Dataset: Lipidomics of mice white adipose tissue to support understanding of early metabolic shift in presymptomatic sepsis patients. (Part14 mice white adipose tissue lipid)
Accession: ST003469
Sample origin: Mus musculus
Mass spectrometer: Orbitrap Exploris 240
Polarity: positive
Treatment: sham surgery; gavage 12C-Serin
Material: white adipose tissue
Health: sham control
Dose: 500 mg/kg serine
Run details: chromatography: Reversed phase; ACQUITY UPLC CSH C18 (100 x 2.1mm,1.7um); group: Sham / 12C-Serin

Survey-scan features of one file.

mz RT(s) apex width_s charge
875.710 952 2.6e7 5 1
912.802 952 1.9e7 7 1
891.684 952 1.2e7 5 1
870.754 952 1.7e8 7 1
202.078 954 8.0e6 6 1
203.086 954 1.8e6 7 -
896.770 955 3.7e8 4 1
952.833 955 7.8e7 4 1
901.726 955 3.0e7 5 1
938.817 955 2.8e7 5 1
980.867 955 2.0e6 4 1
966.849 955 1.9e6 4 1
897.890 955 1.5e6 4 -
924.801 956 2.7e7 4 1
917.700 956 1.4e7 6 1
683.601 956 1.6e6 7 1
700.628 956 1.1e7 7 1
756.690 956 9.0e6 9 1
920.770 956 5.6e6 5 1
742.675 956 2.4e6 9 1
946.786 957 3.1e6 4 1
922.785 958 6.0e6 7 1
832.738 958 3.1e6 5 1
705.583 960 3.8e6 8 1
858.755 961 6.2e6 6 1
863.710 961 2.6e6 5 1
915.821 961 1.8e6 6 -
879.684 961 1.4e6 5 1
884.770 962 5.5e6 4 1
889.726 962 2.5e6 4 1
941.836 962 1.5e6 5 1
905.699 962 1.4e6 4 1
850.784 965 3.2e6 4 1
978.848 965 2.6e6 4 1
927.741 965 2.4e6 4 1
799.678 965 1.9e6 4 1
943.715 965 1.6e6 4 1
922.786 966 7.7e6 5 1
794.723 966 5.5e6 4 1
841.668 966 3.0e6 5 1
825.694 966 7.7e6 5 1
876.800 967 1.5e7 5 1
862.786 967 5.6e6 5 1
820.739 968 4.6e7 5 1
851.710 968 2.1e7 4 1
888.801 968 2.0e7 5 1
867.684 968 9.5e6 4 1
846.754 968 2.3e8 4 1
902.817 968 5.8e7 4 1
1064.302 968 1.7e6 3 2
914.817 970 2.7e7 7 1
877.725 970 2.4e7 7 1
893.699 970 1.0e7 7 1
872.770 971 5.7e8 5 1
928.832 971 1.3e8 5 1
202.078 971 1.8e7 5 1
203.086 971 3.6e6 4 -
913.797 971 2.3e6 5 -
968.865 971 2.0e6 5 1
971.730 971 1.5e6 4 -
898.786 972 5.6e8 4 1
954.848 972 1.1e8 4 1
940.833 972 2.7e7 5 1
926.816 972 2.5e7 5 1
982.881 972 3.5e6 4 1
903.741 973 2.3e7 5 1
924.801 973 1.0e7 6 1
919.715 973 9.9e6 7 1
939.813 973 1.9e6 5 -
896.770 974 2.9e6 4 1
923.788 974 2.3e6 5 -
948.801 974 1.6e6 7 1
952.833 974 1.6e6 5 1
980.863 975 2.4e6 5 1
929.757 975 2.0e6 4 1
834.754 977 4.1e6 6 1
890.816 977 2.3e6 5 1
839.710 977 1.8e6 5 1
860.770 978 8.8e6 5 1
865.726 978 3.5e6 5 1
917.836 978 3.1e6 4 1
881.699 978 2.1e6 5 1
886.786 978 6.6e6 5 1
891.741 979 2.9e6 5 1
943.852 979 2.1e6 5 1
907.715 979 1.6e6 5 1
912.801 981 1.5e6 5 1
834.754 983 1.4e7 4 1
850.728 983 4.8e6 4 1
829.798 983 6.4e7 4 1
885.861 983 2.1e7 4 1
871.846 983 9.2e6 4 1
857.830 983 6.3e6 4 1
884.855 983 1.6e6 4 -
878.814 984 1.1e7 5 1
828.792 984 4.6e6 3 -
827.710 984 4.2e6 3 1
864.802 984 3.7e6 4 1
796.738 984 3.2e6 5 1
822.755 985 3.1e7 4 1
853.726 985 1.3e7 5 1
869.699 985 4.3e6 6 1
848.770 986 2.2e8 5 1
904.832 986 5.0e7 5 1
890.817 986 1.2e7 6 1
874.786 987 5.1e8 4 1
930.848 987 1.0e8 5 1
916.833 987 2.6e7 5 1
202.078 987 1.4e7 5 1
895.715 987 7.2e6 7 1
203.086 987 2.9e6 5 -
970.878 987 1.6e6 5 1
900.801 987 3.2e8 4 1
956.864 987 5.7e7 5 1
879.741 987 2.2e7 6 1
915.814 987 1.6e6 5 -
942.849 988 1.7e7 5 1
928.831 988 1.3e7 5 1
926.817 989 1.9e7 5 1
905.757 989 1.8e7 6 1
921.731 989 6.9e6 6 1
982.880 989 3.6e6 4 1
931.774 990 1.9e6 3 1
836.770 993 1.8e6 4 1
862.786 994 3.2e6 5 1
867.741 994 1.5e6 5 1
888.802 995 3.4e6 5 1
893.757 995 1.6e6 6 1
855.741 1001 8.5e6 5 1
871.715 1001 2.8e6 5 1
876.801 1002 8.6e7 3 1
850.786 1002 4.8e7 4 1
932.864 1002 2.4e7 5 1
906.848 1002 1.6e7 4 1
881.757 1002 1.3e7 5 1
918.849 1002 1.1e7 5 1
892.833 1002 5.7e6 4 1
897.731 1002 5.0e6 5 1
902.817 1003 5.3e7 4 1
824.770 1003 3.9e6 4 1
202.078 1003 3.0e6 5 1
880.830 1003 2.1e6 5 1
958.880 1003 1.6e7 5 1
928.833 1003 9.5e6 4 1
907.772 1003 9.1e6 6 1
944.864 1003 7.2e6 5 1
930.846 1003 5.7e6 5 1
923.746 1004 3.5e6 7 1
984.895 1004 2.5e6 4 1
933.789 1004 1.5e6 4 1
900.801 1009 8.4e6 3 1
874.785 1009 8.3e6 3 1
898.786 1009 7.8e6 3 -
872.771 1009 6.9e6 3 1
896.772 1009 3.6e6 3 1
848.771 1009 2.5e6 3 1
930.847 1009 2.2e6 3 1
870.757 1009 2.1e6 3 -
954.848 1009 1.6e6 3 1
956.864 1009 1.6e6 3 1
1333.322 1013 9.8e6 4 1
369.352 1013 7.5e6 4 1
1338.277 1013 4.6e6 5 1
675.678 1013 3.2e6 4 1
904.833 1018 2.5e6 5 1
960.895 1018 1.5e6 5 1
878.817 1019 1.8e6 4 1
900.801 1126 1.5e6 3 -
902.816 1200 6.1e6 2 -
900.801 1200 5.7e6 2 1
874.786 1200 4.8e6 2 1
876.801 1200 4.4e6 2 -
898.786 1200 3.3e6 2 -
872.770 1200 3.0e6 2 1
930.848 1200 2.7e6 2 -
388.394 1259 2.9e6 336 1
360.363 1259 1.4e6 171 -
